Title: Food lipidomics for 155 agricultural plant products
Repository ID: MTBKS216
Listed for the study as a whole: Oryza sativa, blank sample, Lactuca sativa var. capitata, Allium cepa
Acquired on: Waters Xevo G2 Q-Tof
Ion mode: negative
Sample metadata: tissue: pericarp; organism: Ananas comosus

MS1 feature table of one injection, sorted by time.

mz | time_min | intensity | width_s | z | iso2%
322.717 | 0.06 | 4.6e2 | 2 | - | -
341.913 | 0.06 | 2.7e2 | 1 | - | -
125.875 | 0.08 | 6.1e2 | 2 | - | -
303.940 | 0.08 | 4.3e2 | 5 | - | -
134.987 | 0.09 | 2.4e2 | 1 | - | -
109.042 | 0.09 | 7.7e2 | 2 | - | -
324.715 | 0.09 | 3.8e2 | 2 | - | -
322.709 | 0.09 | 3.1e2 | 2 | - | -
162.840 | 0.10 | 5.3e2 | 3 | - | -
261.892 | 0.10 | 5.0e2 | 3 | - | -
144.882 | 0.10 | 4.1e2 | 3 | - | -
320.720 | 0.10 | 4.3e2 | 4 | - | -
187.863 | 0.11 | 4.8e2 | 3 | - | -
220.845 | 0.11 | 3.9e2 | 1 | - | -
119.026 | 0.11 | 3.3e2 | 2 | - | -
191.021 | 0.11 | 2.7e2 | 3 | - | -
259.821 | 0.11 | 2.4e2 | 2 | - | -
160.841 | 0.12 | 7.9e2 | 4 | - | -
322.714 | 0.12 | 4.5e2 | 2 | - | -
178.979 | 0.12 | 3.9e2 | 2 | - | -
132.871 | 0.12 | 4.2e2 | 4 | - | -
134.863 | 0.12 | 2.2e2 | 3 | - | -
341.911 | 0.12 | 2.2e2 | 2 | - | -
116.024 | 0.12 | 2.1e2 | 2 | - | -
341.050 | 0.13 | 2.0e2 | 2 | - | -
278.742 | 0.13 | 5.5e2 | 2 | - | -
111.010 | 0.13 | 2.8e2 | 2 | - | -
127.874 | 0.13 | 2.5e2 | 1 | - | -
255.826 | 0.14 | 5.3e2 | 5 | - | -
137.012 | 0.14 | 2.3e2 | 3 | - | -
195.813 | 0.15 | 8.3e2 | 3 | - | -
322.720 | 0.15 | 3.6e2 | 2 | - | -
121.041 | 0.15 | 3.5e2 | 1 | - | -
119.025 | 0.15 | 3.9e2 | 2 | - | -
187.860 | 0.16 | 2.7e2 | 3 | - | -
125.873 | 0.16 | 5.3e2 | 3 | - | -
189.860 | 0.16 | 3.0e2 | 4 | - | -
324.712 | 0.17 | 4.2e2 | 2 | - | -
191.022 | 0.17 | 3.5e2 | 3 | - | -
144.882 | 0.18 | 4.0e2 | 3 | - | -
170.875 | 0.18 | 3.2e2 | 2 | - | -
223.847 | 0.18 | 2.2e2 | 2 | - | -
160.845 | 0.18 | 4.0e2 | 3 | - | -
341.049 | 0.19 | 3.3e2 | 4 | - | -
263.892 | 0.19 | 2.0e2 | 2 | - | -
303.941 | 0.20 | 7.7e2 | 2 | - | -
109.040 | 0.20 | 7.4e2 | 3 | - | -
142.883 | 0.20 | 3.9e2 | 2 | - | -
210.952 | 0.21 | 4.3e2 | 3 | - | -
206.972 | 0.22 | 6.1e2 | 7 | - | -
737.222 | 0.29 | 7.5e2 | 6 | - | -
1213.566 | 0.32 | 6.2e2 | 10 | - | -
383.117 | 0.32 | 5.4e2 | 9 | - | -
157.050 | 0.32 | 5.0e2 | 10 | - | -
824.448 | 0.32 | 4.5e2 | 6 | - | -
338.059 | 0.37 | 7.3e2 | 4 | - | -
1433.630 | 0.37 | 2.9e2 | 10 | - | -
367.068 | 0.38 | 5.8e2 | 12 | - | -
1432.661 | 0.38 | 3.4e2 | 5 | - | -
271.087 | 0.38 | 2.5e2 | 4 | - | -
865.458 | 0.40 | 3.9e2 | 3 | - | -
825.240 | 0.41 | 7.1e2 | 2 | - | -
823.442 | 0.41 | 6.1e2 | 5 | - | -
621.391 | 0.41 | 5.1e2 | 4 | - | -
296.092 | 0.41 | 2.5e2 | 5 | - | -
178.981 | 0.41 | 2.1e2 | 4 | - | -
102.949 | 0.41 | 8.3e2 | 3 | - | -
146.941 | 0.41 | 6.0e2 | 2 | - | -
1214.572 | 0.41 | 4.7e2 | 3 | - | -
230.916 | 0.41 | 2.8e2 | 3 | - | -
661.405 | 0.42 | 7.4e2 | 3 | 1 | -
134.037 | 0.42 | 5.5e2 | 3 | - | -
190.929 | 0.42 | 4.8e2 | 4 | - | -
338.067 | 0.42 | 4.6e2 | 2 | - | -
187.941 | 0.43 | 7.4e2 | 3 | - | -
445.303 | 0.43 | 7.1e2 | 2 | - | -
132.866 | 0.43 | 6.4e2 | 2 | - | -
285.040 | 0.44 | 2.2e2 | 3 | - | -
154.999 | 0.46 | 5.8e2 | 4 | - | -
865.470 | 0.46 | 3.9e2 | 4 | - | -
177.911 | 0.46 | 2.7e2 | 5 | - | -
122.033 | 0.46 | 2.4e2 | 5 | - | -
661.392 | 0.47 | 6.6e2 | 5 | - | -
338.057 | 0.47 | 4.5e2 | 6 | - | -
221.899 | 0.47 | 2.3e2 | 3 | - | -
1401.627 | 0.48 | 5.9e2 | 3 | - | -
175.055 | 0.48 | 5.2e2 | 4 | - | -
225.962 | 0.48 | 4.7e2 | 3 | - | -
135.020 | 0.48 | 2.5e2 | 7 | - | -
320.718 | 0.49 | 5.9e2 | 4 | - | -
320.952 | 0.49 | 2.9e2 | 6 | - | -
676.409 | 0.50 | 2.7e2 | 7 | - | -
675.415 | 0.50 | 2.9e2 | 5 | - | -
1402.630 | 0.52 | 2.2e2 | 12 | - | -
501.329 | 0.52 | 2.2e2 | 8 | - | -
187.944 | 0.52 | 2.1e2 | 5 | - | -
275.026 | 0.53 | 6.5e2 | 3 | - | -
181.969 | 0.54 | 6.3e2 | 4 | - | -
317.178 | 0.54 | 3.6e2 | 3 | - | -
221.904 | 0.54 | 3.1e2 | 4 | - | -
487.346 | 0.55 | 3.6e2 | 4 | - | -
174.014 | 0.55 | 3.0e2 | 3 | - | -
796.462 | 0.56 | 3.2e2 | 4 | - | -
524.999 | 0.56 | 2.6e2 | 6 | - | -
322.713 | 0.57 | 7.0e2 | 8 | - | -
703.397 | 0.57 | 4.6e2 | 3 | - | -
338.060 | 0.59 | 5.2e2 | 4 | - | -
949.469 | 0.59 | 4.9e2 | 3 | 1 | -
1401.609 | 0.59 | 4.3e2 | 3 | - | -
838.475 | 0.59 | 3.4e2 | 3 | - | -
332.950 | 0.60 | 6.1e2 | 9 | - | -
111.011 | 0.62 | 8.0e2 | 4 | - | -
703.410 | 0.62 | 3.3e2 | 6 | - | -
320.716 | 0.63 | 5.1e2 | 2 | - | -
221.904 | 0.64 | 3.9e2 | 3 | - | -
121.041 | 0.64 | 2.5e2 | 4 | - | -
222.910 | 0.65 | 2.9e2 | 4 | - | -
134.034 | 0.66 | 2.6e2 | 6 | - | -
177.917 | 0.68 | 5.8e2 | 2 | - | -
487.347 | 0.68 | 2.3e2 | 5 | - | -
649.209 | 0.68 | 2.2e2 | 3 | - | -
880.498 | 0.70 | 2.6e2 | 3 | - | -
374.871 | 0.70 | 2.1e2 | 6 | - | -
184.949 | 0.70 | 2.0e2 | 5 | - | -
765.441 | 0.71 | 3.2e2 | 4 | - | -
134.869 | 0.71 | 2.4e2 | 2 | - | -
837.468 | 0.72 | 5.3e2 | 6 | - | -
838.481 | 0.72 | 3.6e2 | 2 | - | -
100.933 | 0.74 | 6.2e2 | 3 | - | -
179.906 | 0.74 | 3.4e2 | 2 | - | -
187.942 | 0.74 | 2.3e2 | 4 | - | -
293.174 | 0.75 | 5.6e2 | 5 | - | -
177.914 | 0.75 | 5.2e2 | 2 | - | -
111.005 | 0.76 | 6.5e2 | 4 | - | -
116.007 | 0.76 | 4.6e2 | 2 | - | -
329.945 | 0.76 | 2.3e2 | 4 | - | -
320.715 | 0.76 | 6.8e2 | 5 | - | -
879.481 | 0.76 | 6.0e2 | 5 | - | -
154.999 | 0.76 | 3.8e2 | 3 | - | -
191.018 | 0.77 | 6.1e2 | 3 | - | -
134.037 | 0.77 | 2.6e2 | 2 | - | -
338.060 | 0.77 | 2.5e2 | 3 | - | -
111.011 | 0.78 | 6.8e2 | 3 | - | -
183.946 | 0.78 | 2.0e2 | 2 | - | -
293.179 | 0.78 | 6.4e2 | 6 | - | -
320.722 | 0.78 | 5.2e2 | 2 | - | -
322.717 | 0.80 | 5.9e2 | 9 | - | -
275.023 | 0.80 | 2.6e2 | 3 | - | -
222.912 | 0.81 | 4.6e2 | 3 | - | -
122.042 | 0.81 | 2.4e2 | 3 | - | -
324.716 | 0.81 | 4.4e2 | 2 | - | -
155.002 | 0.81 | 3.2e2 | 2 | - | -
215.936 | 0.82 | 2.5e2 | 6 | - | -
107.020 | 0.82 | 2.5e2 | 2 | - | -
486.336 | 0.82 | 5.3e2 | 6 | - | -
415.104 | 0.82 | 2.7e2 | 3 | - | -
483.306 | 0.82 | 2.7e2 | 3 | - | -
182.837 | 0.82 | 2.5e2 | 2 | - | -
109.041 | 0.83 | 5.6e2 | 3 | - | -
320.947 | 0.83 | 4.0e2 | 4 | - | -
289.023 | 0.83 | 2.3e2 | 3 | - | -
135.021 | 0.83 | 2.0e2 | 2 | - | -
121.040 | 0.84 | 3.4e2 | 2 | - | -
921.494 | 0.85 | 5.8e2 | 2 | - | -
135.025 | 0.85 | 3.2e2 | 2 | - | -
134.022 | 0.86 | 4.0e2 | 2 | - | -
192.025 | 0.86 | 2.4e2 | 3 | - | -
142.882 | 0.86 | 4.3e2 | 5 | - | -
320.955 | 0.87 | 2.1e2 | 4 | - | -
322.712 | 0.89 | 6.3e2 | 6 | - | -
257.882 | 0.89 | 4.7e2 | 3 | - | -
116.006 | 0.89 | 2.3e2 | 4 | - | -
324.715 | 0.90 | 3.2e2 | 3 | - | -
191.022 | 0.91 | 7.5e2 | 4 | - | -
223.898 | 0.91 | 3.4e2 | 2 | - | -
134.017 | 0.92 | 6.6e2 | 2 | - | -
100.936 | 0.92 | 4.4e2 | 3 | - | -
225.957 | 0.92 | 3.8e2 | 5 | - | -
289.018 | 0.92 | 2.4e2 | 2 | - | -
332.948 | 0.92 | 3.6e2 | 5 | - | -
265.148 | 0.93 | 5.4e2 | 3 | - | -
177.912 | 0.94 | 7.7e2 | 3 | - | -
604.389 | 0.94 | 2.8e2 | 2 | - | -
123.055 | 0.94 | 3.0e2 | 3 | - | -
199.939 | 0.95 | 2.6e2 | 2 | - | -
922.483 | 0.95 | 2.5e2 | 2 | - | -
121.038 | 0.95 | 2.2e2 | 2 | - | -
187.946 | 0.96 | 2.4e2 | 4 | - | -
111.009 | 0.96 | 7.7e2 | 2 | - | -
324.707 | 0.97 | 4.1e2 | 2 | - | -
219.847 | 0.97 | 3.6e2 | 3 | - | -
318.718 | 0.97 | 2.5e2 | 1 | - | -
476.377 | 0.97 | 2.3e2 | 2 | - | -
187.942 | 0.97 | 5.5e2 | 2 | - | -
182.838 | 0.97 | 3.3e2 | 4 | - | -
289.013 | 0.99 | 2.2e2 | 2 | - | -
99.926 | 1.00 | 2.1e2 | 2 | - | -
331.947 | 1.00 | 7.9e2 | 3 | - | -
142.882 | 1.00 | 4.2e2 | 4 | - | -
324.718 | 1.01 | 3.8e2 | 1 | - | -
